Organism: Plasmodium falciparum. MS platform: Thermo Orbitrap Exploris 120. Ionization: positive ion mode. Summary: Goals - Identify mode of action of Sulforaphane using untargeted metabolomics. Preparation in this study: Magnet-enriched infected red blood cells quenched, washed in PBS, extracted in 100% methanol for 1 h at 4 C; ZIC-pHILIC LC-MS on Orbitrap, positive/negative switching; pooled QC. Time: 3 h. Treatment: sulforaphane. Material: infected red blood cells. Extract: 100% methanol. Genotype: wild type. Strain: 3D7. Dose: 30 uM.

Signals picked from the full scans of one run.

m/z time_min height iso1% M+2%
75.613 1.27 9.8e5 - -
340.246 1.30 5.1e5 43 -
227.168 1.30 3.8e5 - -
90.091 1.33 1.3e6 7 -
227.169 1.35 3.4e5 - -
340.248 1.35 3.3e5 64 -
144.982 1.36 1.6e6 - -
171.113 1.39 1.5e6 - -
315.300 1.39 3.2e5 - -
171.113 1.44 1.3e6 - -
75.613 1.44 9.3e5 - -
679.550 1.46 3.8e5 - -
144.982 1.50 1.7e6 - -
340.277 1.50 2.4e5 - -
171.113 1.56 1.4e6 - -
100.112 1.59 5.7e5 - -
227.169 1.59 3.1e5 - -
171.113 1.64 1.5e6 - -
90.091 1.64 1.5e6 - -
166.089 1.64 3.7e5 - -
117.139 1.67 9.0e5 - -
75.613 1.67 9.0e5 - -
171.113 1.75 1.5e6 - -
453.317 1.75 2.8e5 - -
88.076 1.79 8.6e5 - -
209.165 1.79 5.0e5 15 -
75.613 1.84 9.5e5 - -
104.107 1.84 3.6e5 - -
227.181 1.85 2.5e5 - -
90.091 1.87 1.4e6 - -
74.096 1.87 6.4e5 - -
227.168 1.87 3.2e5 - -
679.473 1.88 2.6e5 - -
166.089 1.97 3.3e5 - -
77.944 1.97 2.7e5 - -
229.182 2.08 2.3e5 - -
90.091 2.10 1.6e6 - -
72.081 2.10 7.6e5 - -
144.982 2.11 1.7e6 - -
118.086 2.13 8.3e5 - -
104.071 2.14 7.1e5 - -
112.087 2.14 6.0e5 - -
74.096 2.14 5.9e5 - -
95.060 2.14 5.1e5 - -
227.168 2.16 2.9e5 - -
340.247 2.17 4.2e5 - -
348.773 2.17 4.1e5 41 -
171.149 2.19 6.5e5 - -
166.089 2.19 3.0e5 - -
75.613 2.20 1.0e6 - -
389.812 2.20 3.7e5 - -
349.265 2.20 3.4e5 - -
462.349 2.20 2.9e5 - -
171.113 2.22 1.6e6 - -
117.139 2.22 1.3e6 8 -
901.805 2.22 4.4e5 - -
401.248 2.22 2.3e5 - -
898.786 2.23 7.2e5 - -
88.064 2.23 4.6e5 - -
922.786 2.23 2.3e5 76 -
902.817 2.25 6.5e5 63 -
848.770 2.25 4.1e5 70 -
873.774 2.25 2.8e5 - -
900.801 2.26 7.2e5 - -
875.789 2.26 5.1e5 - -
313.176 2.26 3.2e5 - -
878.810 2.26 3.0e5 - -
850.786 2.28 6.5e5 - -
90.507 2.28 5.1e5 - -
778.560 2.29 2.0e6 42 -
797.533 2.29 9.3e5 - -
623.504 2.29 6.3e5 - -
924.802 2.29 4.0e5 73 -
168.069 2.29 3.8e5 - -
900.560 2.29 2.7e5 - -
806.591 2.29 2.6e5 49 -
625.519 2.31 2.0e6 50 -
771.518 2.31 1.3e6 45 -
573.488 2.31 1.3e6 41 -
597.488 2.31 9.9e5 38 -
88.176 2.31 7.8e5 - -
745.502 2.31 6.8e5 48 -
769.502 2.31 5.5e5 42 -
87.952 2.31 5.3e5 - -
799.550 2.31 4.5e5 - -
795.518 2.31 4.4e5 - -
85.061 2.31 3.7e5 - -
84.726 2.31 3.1e5 - -
823.549 2.31 2.9e5 - -
828.576 2.31 2.5e5 53 -
721.502 2.31 2.5e5 - -
773.533 2.32 2.1e6 48 -
85.174 2.32 2.0e6 - -
780.575 2.32 1.9e6 46 -
738.528 2.32 1.8e6 44 7
842.591 2.32 1.7e6 45 15
752.544 2.32 1.7e6 40 -
88.065 2.32 1.6e6 - -
87.841 2.32 1.2e6 - -
84.950 2.32 8.9e5 - -
85.285 2.32 8.4e5 - -
905.595 2.32 8.3e5 - -
563.504 2.32 5.9e5 42 -
90.507 2.32 5.3e5 - -
592.538 2.32 4.1e5 - -
804.576 2.32 3.7e5 49 -
679.473 2.32 3.4e5 - -
87.393 2.32 3.2e5 - -
800.545 2.34 5.6e5 - -
589.519 2.34 5.5e5 53 -
835.532 2.34 5.2e5 - -
87.728 2.34 3.9e5 - -
777.566 2.36 1.0e6 - -
930.607 2.36 1.0e6 42 -
87.617 2.36 9.5e5 - -
852.560 2.36 8.8e5 56 -
798.535 2.36 5.1e5 - -
624.506 2.36 3.7e5 - -
88.288 2.36 3.5e5 - -
896.770 2.36 2.7e5 - -
766.605 2.36 2.3e5 - -
904.591 2.37 1.9e6 - -
902.575 2.37 1.6e6 52 -
878.576 2.37 1.5e6 65 -
784.513 2.37 1.5e6 59 -
627.536 2.37 1.3e6 44 -
876.561 2.37 8.8e5 42 -
808.513 2.37 8.6e5 - -
549.488 2.37 8.3e5 41 -
591.535 2.37 7.6e5 - -
802.560 2.37 6.4e5 55 -
90.283 2.37 6.3e5 - -
651.535 2.37 5.5e5 - -
87.176 2.37 5.5e5 - -
653.552 2.37 4.7e5 - -
928.591 2.37 4.2e5 - -
887.564 2.37 3.4e5 - -
736.513 2.37 3.1e5 - -
1028.790 2.37 3.0e5 - -
629.551 2.37 3.0e5 - -
90.395 2.37 2.7e5 - -
863.564 2.39 7.5e5 44 -
834.529 2.39 5.9e5 - -
906.604 2.39 5.8e5 57 -
1002.774 2.39 4.2e5 - -
782.497 2.39 4.0e5 - -
655.513 2.39 3.0e5 - -
826.561 2.39 2.5e5 - -
608.525 2.40 9.7e5 - -
682.541 2.40 6.9e5 - -
654.333 2.42 7.3e5 - -
537.166 2.42 6.8e5 - -
613.560 2.42 6.1e5 - -
630.510 2.42 6.0e5 - -
712.492 2.42 5.0e5 - -
640.588 2.42 3.5e5 - -
868.591 2.42 3.0e5 - -
610.541 2.43 1.8e6 34 -
87.401 2.43 1.6e6 - -
429.373 2.43 1.3e6 - -
502.317 2.43 1.1e6 - -
830.570 2.43 1.1e6 57 -
865.580 2.43 8.6e5 55 -
538.163 2.43 6.5e5 - -
688.588 2.43 5.3e5 - -
339.289 2.43 4.7e5 - -
463.378 2.43 3.9e5 - -
606.509 2.43 3.6e5 - -
628.195 2.43 3.5e5 - -
804.554 2.45 2.2e6 51 -
391.284 2.45 1.9e6 - -
692.524 2.45 1.9e6 - -
664.457 2.45 1.7e6 - -
765.526 2.45 1.6e6 - -
686.573 2.45 1.5e6 - -
760.513 2.45 1.4e6 43 -
447.384 2.45 9.2e5 - -
485.290 2.45 5.1e5 - -
752.524 2.46 1.7e6 59 -
798.565 2.46 1.2e6 58 -
684.557 2.46 1.0e6 - -
824.581 2.46 8.5e5 - -
796.550 2.46 8.0e5 - -
657.529 2.46 6.2e5 - -
729.566 2.46 5.9e5 - -
81.619 2.48 2.3e6 - -
778.538 2.48 1.9e6 56 -
729.681 2.48 1.2e6 - -
89.620 2.48 9.7e5 - -
820.584 2.48 8.2e5 - -
826.595 2.48 6.1e5 - -
89.731 2.48 5.0e5 - -
771.573 2.49 2.4e6 - -
84.062 2.49 2.1e6 - -
87.064 2.49 1.9e6 - -
86.729 2.49 1.7e6 - -
89.955 2.49 1.2e6 - -
752.849 2.49 9.8e5 - -
774.564 2.49 9.3e5 - -
84.174 2.49 8.6e5 - -
